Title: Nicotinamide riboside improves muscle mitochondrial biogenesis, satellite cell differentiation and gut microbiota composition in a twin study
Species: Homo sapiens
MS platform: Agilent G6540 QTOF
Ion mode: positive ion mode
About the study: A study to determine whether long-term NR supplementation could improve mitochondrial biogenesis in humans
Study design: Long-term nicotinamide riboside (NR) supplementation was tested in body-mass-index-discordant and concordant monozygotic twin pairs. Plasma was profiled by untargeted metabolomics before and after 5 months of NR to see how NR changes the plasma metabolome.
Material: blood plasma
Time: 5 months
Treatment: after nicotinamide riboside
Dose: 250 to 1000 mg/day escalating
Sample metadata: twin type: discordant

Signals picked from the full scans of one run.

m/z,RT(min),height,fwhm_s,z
146.078,9.96,4.2e2,4,-
196.126,9.96,4.2e2,7,-
340.354,9.96,4.1e2,12,-
540.447,9.96,4.1e2,34,-
350.326,9.97,4.5e2,9,-
408.369,9.98,4.4e2,7,-
428.382,9.98,4.3e2,12,-
193.142,9.99,8.4e2,20,-
212.148,9.99,7.8e2,19,-
225.130,9.99,7.0e2,6,-
193.929,9.99,6.7e2,5,-
312.363,10.00,5.9e2,36,-
242.221,10.00,5.1e2,4,-
193.974,10.02,4.2e2,9,-
123.083,10.03,3.9e2,5,-
392.288,10.05,2.2e3,62,1
149.023,10.05,9.7e2,13,-
227.175,10.05,6.0e2,12,-
424.366,10.05,4.0e2,5,-
123.055,10.06,6.0e2,10,-
226.162,10.07,5.6e2,3,-
310.311,10.08,7.5e2,14,-
468.389,10.09,7.4e2,7,-
155.081,10.09,4.3e2,15,-
384.400,10.10,7.5e2,14,-
141.066,10.10,4.2e2,7,-
123.088,10.12,5.3e2,6,-
429.402,10.12,5.1e2,21,-
340.353,10.13,4.1e2,10,-
394.165,10.14,1.2e3,67,-
614.483,10.16,4.3e2,18,-
244.190,10.17,9.8e2,9,-
336.323,10.18,8.0e2,13,-
223.154,10.19,9.1e2,9,-
123.085,10.19,7.2e2,11,-
112.040,10.19,5.9e2,6,-
413.264,10.19,4.9e2,18,-
225.129,10.20,6.0e2,7,-
229.199,10.20,5.3e2,15,-
350.326,10.20,4.7e2,9,-
203.063,10.20,4.3e2,21,-
90.935,10.20,3.9e2,9,-
214.253,10.22,5.3e2,10,-
276.196,10.24,8.5e2,20,-
358.368,10.24,4.2e2,18,-
152.099,10.26,5.3e2,6,-
226.161,10.26,5.1e2,7,-
133.081,10.26,4.7e2,7,-
185.128,10.26,4.1e2,5,-
182.138,10.27,5.1e2,5,-
272.232,10.27,4.4e2,21,-
210.163,10.28,5.1e2,5,-
125.071,10.28,4.7e2,4,-
195.186,10.29,7.3e2,4,-
225.133,10.29,6.8e2,15,-
424.363,10.29,4.9e2,19,-
309.232,10.30,5.3e2,4,-
924.013,10.30,4.3e2,27,-
139.049,10.30,4.1e2,8,-
256.176,10.31,6.2e2,5,-
408.366,10.31,4.7e2,16,-
243.287,10.31,4.6e2,12,-
148.112,10.32,3.8e2,9,-
179.128,10.33,5.8e2,25,-
166.124,10.33,5.2e2,4,-
393.290,10.33,5.0e2,30,-
419.318,10.33,4.9e2,8,-
218.985,10.33,4.3e2,7,-
422.326,10.33,4.2e2,15,-
325.201,10.34,4.4e2,15,-
225.130,10.35,5.8e2,11,-
142.097,10.36,7.8e2,15,-
556.443,10.37,4.3e2,14,-
113.070,10.38,6.6e2,9,-
141.100,10.38,4.3e2,9,-
178.108,10.39,3.9e2,3,-
152.118,10.40,1.1e3,23,-
226.163,10.40,5.5e2,6,-
382.379,10.41,1.1e3,28,-
239.081,10.41,5.5e2,15,-
209.140,10.41,5.3e2,7,-
177.956,10.41,4.0e2,7,-
229.198,10.42,5.1e2,4,-
181.168,10.42,5.0e2,7,-
281.196,10.43,9.1e2,24,-
237.170,10.44,1.6e3,22,-
119.089,10.44,1.4e3,19,-
438.384,10.44,5.4e2,6,-
165.112,10.45,8.3e2,24,-
312.241,10.45,4.3e2,11,-
251.185,10.46,8.1e2,30,-
178.121,10.46,4.4e2,7,-
322.286,10.47,4.9e2,13,-
193.930,10.47,4.2e2,10,-
256.175,10.48,8.7e2,22,-
244.191,10.48,8.6e2,16,-
281.198,10.48,6.0e2,5,-
199.130,10.49,7.7e2,3,-
279.159,10.49,6.4e2,4,-
123.084,10.49,6.0e2,15,-
